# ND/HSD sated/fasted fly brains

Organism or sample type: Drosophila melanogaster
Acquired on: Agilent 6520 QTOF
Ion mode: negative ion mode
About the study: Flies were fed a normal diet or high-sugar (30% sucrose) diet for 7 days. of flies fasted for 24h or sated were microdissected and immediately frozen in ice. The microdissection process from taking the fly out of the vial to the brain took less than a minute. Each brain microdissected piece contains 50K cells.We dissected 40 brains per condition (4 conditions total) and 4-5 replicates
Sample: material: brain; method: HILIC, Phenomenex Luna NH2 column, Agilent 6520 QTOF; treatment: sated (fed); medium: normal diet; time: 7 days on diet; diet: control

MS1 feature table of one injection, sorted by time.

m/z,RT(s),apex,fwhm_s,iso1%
796.419,725,1.4e3,18,-
578.560,725,1.3e3,21,-
556.596,725,1.1e3,20,-
286.770,725,9.0e2,22,-
810.394,725,8.8e2,21,-
634.522,725,7.8e2,18,-
270.973,726,2.7e3,8,-
288.984,726,1.6e3,7,-
148.045,726,7.5e2,5,-
186.044,727,2.8e3,6,-
221.012,728,1.7e3,8,-
248.837,728,1.6e3,8,-
250.834,728,1.5e3,6,-
492.676,728,1.2e3,4,-
598.189,728,8.2e2,7,-
308.790,728,8.0e2,8,-
146.982,729,2.4e3,11,-
316.806,729,1.9e3,9,-
374.766,729,1.3e3,7,-
540.234,729,1.1e3,13,-
318.803,729,9.3e2,6,-
260.844,729,9.2e2,8,-
193.004,729,8.5e2,7,-
488.681,729,8.3e2,4,-
490.688,729,7.7e2,7,-
256.851,730,2.9e3,13,-
258.848,730,2.9e3,9,-
422.771,730,1.6e3,11,-
314.810,730,1.6e3,9,-
89.025,730,1.3e3,10,-
356.801,730,9.5e2,9,-
372.769,730,8.5e2,7,-
430.730,730,8.2e2,7,-
416.752,730,7.3e2,5,-
198.892,731,2.3e3,21,-
118.969,731,2.3e3,28,-
238.886,731,1.8e3,17,-
420.777,731,1.4e3,8,-
148.981,731,1.2e3,10,-
414.759,731,1.0e3,11,-
1034.989,731,9.3e2,43,-
364.891,731,8.8e2,8,-
528.733,731,8.4e2,8,-
200.889,732,1.8e3,15,-
236.065,732,1.6e3,15,-
208.944,732,7.5e2,9,-
286.902,733,1.7e3,8,-
320.970,733,1.7e3,14,-
234.001,733,1.5e3,20,-
176.924,733,1.1e3,7,-
282.891,733,8.2e2,16,-
387.024,734,2.6e3,26,-
263.012,734,2.0e3,28,-
258.048,734,1.6e3,24,-
362.817,734,1.5e3,20,-
306.854,734,1.4e3,20,-
427.013,734,1.2e3,29,-
444.898,734,9.8e2,12,-
285.097,734,7.7e2,19,-
239.038,734,7.5e2,18,-
362.976,735,1.5e3,21,-
364.813,735,1.5e3,19,-
248.893,735,1.1e3,11,-
306.937,735,1.0e3,24,-
468.782,735,9.0e2,20,-
470.772,735,8.9e2,16,-
410.900,736,1.1e3,22,-
296.849,736,1.1e3,13,-
338.929,736,8.9e2,18,-
462.770,736,7.5e2,20,-
232.999,736,7.4e2,9,-
304.936,737,2.7e3,11,-
304.857,737,2.4e3,24,-
122.025,737,1.4e3,12,-
450.973,737,1.2e3,10,-
494.250,737,1.1e3,15,-
469.025,737,9.8e2,8,-
450.816,737,8.5e2,5,-
339.965,737,7.6e2,20,-
458.827,737,7.4e2,10,-
222.935,738,2.8e3,23,-
286.970,738,2.5e3,9,-
262.931,738,1.7e3,14,-
240.883,738,1.5e3,24,-
344.936,738,1.4e3,17,-
283.264,738,1.3e3,119,-
224.931,738,1.1e3,9,-
402.810,738,1.1e3,16,-
164.976,738,1.0e3,12,-
298.841,738,8.9e2,15,-
167.045,738,8.6e2,26,-
468.943,738,7.9e2,19,-
296.924,738,7.7e2,13,-
576.748,738,7.6e2,12,-
238.958,738,7.1e2,8,-
262.935,739,1.7e3,25,-
227.200,739,1.4e3,6,-
340.989,739,1.1e3,20,-
426.942,739,9.7e2,10,-
182.923,739,8.6e2,21,-
